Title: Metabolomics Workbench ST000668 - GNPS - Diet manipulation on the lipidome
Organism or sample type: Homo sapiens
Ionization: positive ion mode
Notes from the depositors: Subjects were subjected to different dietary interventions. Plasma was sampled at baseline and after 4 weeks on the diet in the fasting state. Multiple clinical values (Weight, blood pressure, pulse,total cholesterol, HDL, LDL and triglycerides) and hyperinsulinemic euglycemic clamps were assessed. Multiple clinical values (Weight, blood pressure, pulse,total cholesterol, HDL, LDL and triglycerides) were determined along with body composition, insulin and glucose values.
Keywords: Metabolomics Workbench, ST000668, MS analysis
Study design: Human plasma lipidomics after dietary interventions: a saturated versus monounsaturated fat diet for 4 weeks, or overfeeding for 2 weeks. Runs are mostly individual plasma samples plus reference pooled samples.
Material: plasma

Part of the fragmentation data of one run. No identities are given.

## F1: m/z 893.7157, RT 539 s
893.716 (100), 853.724 (37), 888.759 (13), 597.482 (4), 575.500 (4), 573.484 (2), 599.499 (2), 835.710 (2), 571.468 (1), 632.630 (1)

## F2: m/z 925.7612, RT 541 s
904.723 (100), 925.751 (30), 631.491 (16), 605.474 (11), 577.515 (9), 827.706 (6), 184.072 (5), 887.731 (3), 293.209 (3), 862.745 (3)

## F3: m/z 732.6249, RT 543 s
709.547 (100), 369.351 (38), 413.265 (28), 669.561 (27), 732.620 (21), 478.388 (17), 709.695 (12), 709.628 (10), 646.648 (9), 367.334 (8)

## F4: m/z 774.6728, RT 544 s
758.567 (100), 184.073 (30), 709.551 (11), 745.620 (6), 732.622 (4), 669.560 (4), 369.350 (3), 709.697 (3)

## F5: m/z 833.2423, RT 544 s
758.566 (100), 184.072 (18), 709.550 (13), 774.655 (11), 833.236 (9), 732.615 (5), 745.617 (3), 709.696 (3), 774.580 (3), 669.562 (2)

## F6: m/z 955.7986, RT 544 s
867.704 (100), 955.805 (95), 758.565 (40), 884.728 (25), 611.461 (8), 575.502 (7), 833.242 (7), 59.062 (6), 587.467 (6), 709.549 (5)

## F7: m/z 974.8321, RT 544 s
955.798 (100), 867.701 (60), 974.831 (23), 758.569 (20), 884.727 (14), 575.501 (4), 611.462 (4), 774.669 (3), 709.553 (3), 833.585 (3)

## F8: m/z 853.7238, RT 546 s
853.722 (100), 786.598 (52), 782.563 (13), 184.072 (11), 760.579 (8), 597.482 (6), 685.552 (3), 686.552 (2), 686.640 (2)

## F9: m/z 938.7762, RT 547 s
929.787 (100), 938.773 (88), 903.740 (77), 878.700 (53), 601.516 (20), 855.707 (11), 853.723 (11), 575.499 (9), 623.496 (6), 621.484 (5)

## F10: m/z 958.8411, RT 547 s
958.835 (100), 903.740 (86), 938.770 (71), 929.788 (57), 878.694 (27), 601.517 (25), 575.502 (11), 88.112 (10), 623.498 (8), 855.717 (6)

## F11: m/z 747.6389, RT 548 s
711.566 (100), 747.637 (38), 369.350 (12), 59.062 (11), 671.572 (9), 343.224 (5), 325.214 (3), 645.557 (2)

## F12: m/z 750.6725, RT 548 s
711.567 (100), 747.637 (58), 750.670 (15), 671.570 (11), 369.352 (11), 88.113 (6), 709.375 (5), 343.225 (3)

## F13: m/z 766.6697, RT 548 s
711.565 (100), 747.635 (55), 766.664 (22), 750.670 (15), 750.555 (11), 709.376 (10), 369.353 (9), 671.572 (9), 343.223 (3), 88.112 (3)

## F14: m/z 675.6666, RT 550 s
640.625 (100), 360.350 (22), 675.660 (11)

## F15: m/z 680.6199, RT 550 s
640.626 (100), 680.618 (42), 360.351 (19), 369.350 (11), 675.661 (10), 645.556 (4), 663.453 (2)

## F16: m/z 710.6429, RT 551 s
369.350 (100), 710.638 (29), 671.573 (12), 692.629 (6), 367.333 (5), 680.617 (4), 640.623 (4), 706.606 (3), 647.573 (2), 161.131 (2)

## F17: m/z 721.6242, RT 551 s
369.350 (100), 710.639 (45), 692.627 (11), 671.570 (11), 721.616 (8), 367.330 (5), 640.624 (5), 706.612 (4), 680.613 (3), 647.573 (3)

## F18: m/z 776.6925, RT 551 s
776.688 (100), 88.113 (66), 734.639 (51), 369.349 (43), 771.636 (36), 716.629 (7), 730.608 (6), 695.572 (5), 710.644 (3), 734.562 (3)

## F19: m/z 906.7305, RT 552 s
776.687 (100), 906.728 (89), 734.639 (31), 771.632 (26), 369.350 (20), 184.072 (10), 695.576 (4), 716.630 (4), 730.622 (2), 671.570 (2)

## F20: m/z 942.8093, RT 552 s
919.732 (100), 942.803 (61), 906.727 (19), 776.685 (12), 907.760 (10), 879.734 (9), 734.640 (4), 771.635 (3)

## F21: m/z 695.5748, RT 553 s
688.573 (100), 369.351 (85), 687.567 (63), 695.577 (47), 640.626 (37), 671.572 (11), 580.534 (7), 327.239 (5), 319.222 (4), 147.117 (3)

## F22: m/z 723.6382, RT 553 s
723.636 (100), 688.570 (83), 695.576 (72), 369.351 (67), 687.566 (47), 59.062 (41), 640.625 (25), 580.537 (15), 671.573 (11), 327.247 (4)

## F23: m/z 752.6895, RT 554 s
735.644 (100), 723.636 (28), 752.684 (27), 369.350 (26), 370.354 (24), 735.561 (16), 88.113 (16), 688.571 (14), 695.578 (11), 687.564 (10)

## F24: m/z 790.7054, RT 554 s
735.645 (100), 752.687 (46), 790.700 (41), 735.566 (39), 723.639 (28), 102.128 (27), 369.350 (22), 370.354 (19), 695.578 (12), 688.567 (11)

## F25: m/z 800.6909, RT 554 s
735.642 (100), 790.703 (63), 735.567 (46), 752.689 (41), 723.629 (26), 369.349 (19), 790.613 (15), 370.352 (11), 184.072 (11), 695.578 (11)

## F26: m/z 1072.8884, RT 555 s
855.740 (100), 890.771 (40), 599.500 (27), 577.516 (25), 869.716 (23), 573.484 (20), 369.351 (16), 886.746 (12), 367.335 (11), 575.504 (9)

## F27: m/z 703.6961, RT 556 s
369.351 (100), 703.695 (88), 647.574 (62), 664.643 (33), 367.336 (10), 664.594 (9), 646.646 (5), 184.071 (4), 279.230 (2), 161.131 (2)

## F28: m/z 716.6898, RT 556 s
703.693 (100), 369.350 (52), 59.063 (50), 647.575 (43), 716.688 (41), 703.552 (31), 664.640 (16), 664.605 (14), 367.337 (6), 184.073 (5)

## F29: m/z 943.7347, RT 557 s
903.741 (100), 943.733 (99), 938.775 (63), 601.516 (45), 575.502 (27), 917.712 (23), 577.518 (18), 621.485 (12), 882.759 (12), 623.500 (10)

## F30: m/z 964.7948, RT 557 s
943.733 (100), 903.741 (36), 964.788 (34), 938.777 (27), 601.516 (24), 929.755 (24), 575.501 (10), 577.516 (8), 917.716 (6), 603.532 (6)

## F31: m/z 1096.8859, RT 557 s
943.730 (100), 964.787 (58), 929.754 (51), 903.737 (37), 601.515 (36), 369.349 (32), 938.777 (28), 671.570 (26), 706.609 (11), 575.498 (11)

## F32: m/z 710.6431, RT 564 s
710.640 (100), 681.622 (85), 369.350 (61), 692.631 (6), 370.354 (5), 647.575 (5), 367.334 (5), 640.627 (3), 675.595 (3), 371.357 (2)

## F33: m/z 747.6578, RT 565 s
710.642 (100), 369.350 (53), 710.555 (28), 681.620 (16), 59.062 (11), 692.630 (7), 647.572 (5), 370.352 (4), 367.335 (4), 675.596 (3)

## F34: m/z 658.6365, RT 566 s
647.572 (100), 367.335 (32), 369.350 (27), 279.231 (7), 359.293 (4), 647.458 (4), 640.629 (3), 371.293 (3)

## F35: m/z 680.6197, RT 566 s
680.620 (100), 369.352 (79), 663.569 (28), 295.227 (18), 673.588 (16), 277.216 (6), 367.336 (4), 370.354 (3), 664.583 (3), 647.574 (2)

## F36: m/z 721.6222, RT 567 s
687.567 (100), 721.622 (72), 369.351 (12), 680.618 (12), 59.063 (11), 319.224 (7)

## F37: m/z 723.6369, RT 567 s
721.622 (100), 687.565 (88), 723.637 (71), 59.063 (19), 680.622 (11), 369.351 (8), 319.224 (3), 663.569 (3)

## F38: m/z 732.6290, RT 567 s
723.635 (100), 721.622 (94), 687.566 (85), 369.352 (39), 732.624 (29), 680.621 (9), 319.226 (6), 697.589 (6), 184.072 (2)

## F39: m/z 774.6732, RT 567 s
774.675 (100), 723.633 (78), 721.621 (76), 687.563 (71), 369.350 (51), 88.113 (24), 732.626 (23), 680.620 (9), 697.591 (7), 732.563 (5)

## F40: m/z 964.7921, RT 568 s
905.756 (100), 603.532 (73), 940.791 (67), 964.790 (54), 929.755 (25), 577.514 (20), 855.738 (14), 601.514 (12), 623.500 (12), 890.771 (11)

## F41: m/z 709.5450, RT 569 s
370.354 (100), 369.350 (78), 674.592 (43), 341.207 (17), 295.225 (16), 709.545 (13), 368.338 (11), 664.573 (10), 367.335 (9), 296.230 (9)

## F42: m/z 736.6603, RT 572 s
712.640 (100), 685.549 (76), 736.655 (73), 369.350 (68), 708.626 (61), 439.376 (53), 712.565 (38), 495.439 (26), 467.409 (24), 551.500 (20)

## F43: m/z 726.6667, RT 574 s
413.265 (100), 149.022 (40), 436.342 (30), 391.280 (24), 726.669 (22), 279.092 (15), 167.035 (11), 301.142 (9), 279.153 (9), 219.057 (8)

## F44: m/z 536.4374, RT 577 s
478.387 (100), 149.022 (43), 391.284 (35), 536.435 (22), 191.067 (12), 449.333 (12), 209.078 (11), 279.157 (9), 167.046 (5), 167.031 (4)

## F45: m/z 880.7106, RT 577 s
810.596 (100), 880.711 (86), 184.072 (37), 808.577 (33), 579.530 (28), 478.386 (19), 808.638 (6), 808.706 (6), 694.539 (4), 536.432 (4)

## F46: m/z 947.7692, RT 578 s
947.765 (100), 925.771 (58), 884.742 (51), 880.709 (40), 810.597 (24), 573.486 (12), 575.503 (11), 808.576 (9), 579.531 (7), 867.706 (4)

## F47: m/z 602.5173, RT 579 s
383.330 (100), 365.330 (21), 88.114 (18), 602.516 (17), 515.488 (16), 365.315 (11), 157.103 (10), 383.206 (9), 88.122 (8), 515.422 (5)

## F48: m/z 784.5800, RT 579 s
769.628 (100), 784.578 (70), 184.072 (20), 383.332 (14), 365.319 (3), 602.517 (3), 769.571 (3), 725.508 (3)

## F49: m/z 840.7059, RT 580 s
840.704 (100), 813.678 (70), 784.581 (34), 769.627 (30), 184.072 (22), 805.690 (10), 813.612 (7), 543.437 (7), 599.498 (7), 519.439 (6)

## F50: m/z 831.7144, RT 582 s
795.645 (100), 831.710 (25), 790.688 (22), 59.061 (3), 517.422 (3), 575.500 (3), 493.424 (2), 573.483 (2), 184.072 (2)

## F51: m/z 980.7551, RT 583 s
963.728 (100), 916.756 (98), 980.755 (41), 866.717 (35), 881.758 (17), 899.767 (15), 655.492 (12), 291.231 (10), 617.512 (9), 579.533 (6)

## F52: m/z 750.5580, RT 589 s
685.549 (100), 88.113 (51), 750.552 (43), 317.206 (20), 685.582 (10), 369.339 (5), 367.347 (4), 370.353 (3), 685.424 (2), 371.376 (2)

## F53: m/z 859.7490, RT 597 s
856.735 (100), 849.691 (77), 859.746 (66), 559.467 (23), 599.500 (21), 561.485 (15), 59.062 (11), 597.486 (10), 839.709 (8), 575.498 (3)

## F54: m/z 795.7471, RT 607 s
522.459 (100), 550.490 (78), 496.443 (62), 578.521 (48), 521.455 (48), 524.474 (37), 495.439 (37), 549.486 (32), 523.470 (18), 577.517 (16)

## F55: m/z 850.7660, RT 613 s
549.485 (100), 573.485 (78), 575.500 (73), 850.764 (55), 547.469 (52), 601.516 (49), 551.497 (13), 577.508 (9), 846.751 (6), 552.495 (5)

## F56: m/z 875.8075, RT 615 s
577.509 (100), 851.709 (98), 578.513 (75), 858.752 (66), 576.505 (62), 601.510 (62), 602.513 (58), 600.506 (29), 575.498 (24), 808.737 (19)

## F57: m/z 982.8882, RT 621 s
968.857 (100), 982.874 (43), 948.795 (14), 102.127 (11), 968.682 (4)

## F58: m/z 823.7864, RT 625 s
549.486 (100), 550.490 (68), 523.470 (65), 577.517 (50), 524.474 (40), 578.521 (36), 551.501 (25), 552.504 (16), 521.455 (2)

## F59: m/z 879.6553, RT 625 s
601.516 (100), 575.500 (96), 577.515 (92), 603.528 (11), 623.500 (4), 876.919 (4), 597.483 (4), 857.752 (4), 265.251 (3), 263.236 (3)

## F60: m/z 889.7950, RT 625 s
879.738 (100), 886.784 (76), 889.793 (36), 589.516 (27), 599.500 (13), 587.501 (11), 601.517 (11), 868.844 (8), 869.754 (7), 59.063 (5)

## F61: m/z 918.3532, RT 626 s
918.344 (100), 613.888 (96), 614.896 (30), 612.882 (28), 615.510 (4), 615.892 (4), 915.407 (4), 879.735 (3), 611.922 (3), 886.778 (3)

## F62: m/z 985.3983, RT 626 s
944.860 (100), 985.407 (22), 613.890 (12), 88.113 (4), 918.349 (2), 945.373 (2)

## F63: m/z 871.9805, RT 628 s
853.722 (100), 836.765 (37), 563.500 (16), 537.486 (15), 577.516 (11), 551.501 (4), 549.484 (3), 597.485 (2)

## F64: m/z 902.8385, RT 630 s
603.526 (100), 602.521 (59), 605.540 (53), 604.537 (46), 601.514 (46), 885.779 (33), 600.505 (13), 599.501 (8), 629.541 (8), 628.536 (6)

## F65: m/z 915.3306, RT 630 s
915.330 (100), 611.879 (31), 610.872 (29), 612.884 (18), 902.806 (8), 613.890 (6), 603.526 (6), 602.520 (4), 605.539 (4), 604.536 (4)

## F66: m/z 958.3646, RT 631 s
915.331 (100), 611.878 (62), 610.871 (59), 612.882 (37), 102.128 (20), 958.368 (19), 613.888 (13), 915.808 (12), 609.862 (5), 59.062 (2)

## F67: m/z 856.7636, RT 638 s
577.516 (100), 551.500 (54), 850.782 (13), 599.496 (7), 549.484 (3), 573.483 (2), 600.500 (2), 579.531 (2)

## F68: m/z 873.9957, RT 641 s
369.349 (100), 695.569 (57), 690.615 (9), 580.536 (6), 327.228 (4), 287.272 (3), 243.208 (3), 575.499 (3), 259.240 (2)

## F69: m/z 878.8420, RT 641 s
579.522 (100), 578.519 (95), 605.539 (75), 604.536 (61), 577.515 (39), 603.531 (15), 576.504 (8), 581.537 (8), 580.534 (8), 861.777 (6)

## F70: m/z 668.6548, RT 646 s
370.355 (100), 371.359 (71), 369.351 (38), 161.132 (2)

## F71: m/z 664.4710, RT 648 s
369.350 (100), 563.405 (15), 647.579 (10), 647.556 (8), 149.127 (8), 147.114 (8), 496.264 (7), 577.440 (6), 187.148 (4), 367.336 (3)

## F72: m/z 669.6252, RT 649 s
371.358 (100), 370.354 (82), 669.625 (62), 372.361 (42), 369.350 (26), 161.132 (2), 147.116 (2), 162.135 (2)

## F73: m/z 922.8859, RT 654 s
605.549 (100), 603.533 (76), 904.830 (46), 607.564 (16), 922.875 (15), 631.565 (14), 577.517 (10), 575.499 (3)

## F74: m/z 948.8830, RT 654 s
948.893 (100), 605.547 (62), 603.532 (45), 922.874 (42), 904.832 (33), 88.113 (21), 607.564 (8), 631.562 (8), 577.519 (5), 922.791 (5)

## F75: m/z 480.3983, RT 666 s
149.022 (100), 478.388 (85), 391.285 (30), 88.111 (17), 167.034 (16), 209.080 (14), 191.067 (9), 279.157 (9), 480.393 (7), 89.116 (5)

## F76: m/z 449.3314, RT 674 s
130.158 (100), 59.062 (49), 102.128 (3)

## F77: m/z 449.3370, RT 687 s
59.062 (100), 436.337 (59), 149.021 (46), 391.284 (45), 449.332 (29), 167.031 (11), 279.155 (9), 209.082 (9), 436.452 (5), 191.068 (5)

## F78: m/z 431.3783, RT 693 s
149.023 (100), 391.284 (22), 431.377 (11), 167.033 (10), 279.159 (8), 209.079 (5), 191.070 (4)

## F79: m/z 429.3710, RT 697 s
429.372 (100), 413.265 (38), 165.090 (22), 163.110 (4), 205.121 (3), 191.106 (3), 177.090 (3), 219.137 (2), 149.096 (2), 301.140 (2)

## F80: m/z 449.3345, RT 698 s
429.370 (100), 59.062 (11), 165.090 (10), 449.338 (6), 413.267 (5), 163.111 (2)

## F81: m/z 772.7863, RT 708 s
772.788 (100), 755.760 (84), 475.522 (45), 492.548 (7), 279.231 (5), 298.273 (4), 643.636 (4), 571.617 (4), 184.072 (3), 517.495 (2)

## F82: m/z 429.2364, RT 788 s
429.239 (100), 383.328 (23), 165.089 (14), 371.163 (2), 59.062 (2), 149.096 (1), 88.114 (1)

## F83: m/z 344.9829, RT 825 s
199.024 (100), 262.980 (96), 344.982 (72), 328.080 (66), 217.035 (17), 156.977 (16), 259.081 (11), 138.966 (11), 220.970 (7), 328.205 (7)

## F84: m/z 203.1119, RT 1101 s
179.075 (100), 203.112 (77), 119.019 (60), 161.066 (44), 179.038 (29), 137.027 (27), 101.007 (16), 161.043 (15), 173.108 (2), 151.073 (2)

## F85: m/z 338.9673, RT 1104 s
195.016 (100), 292.985 (52), 237.062 (51), 338.966 (51), 335.034 (42), 237.027 (40), 279.074 (31), 177.007 (26), 279.114 (25), 219.053 (21)
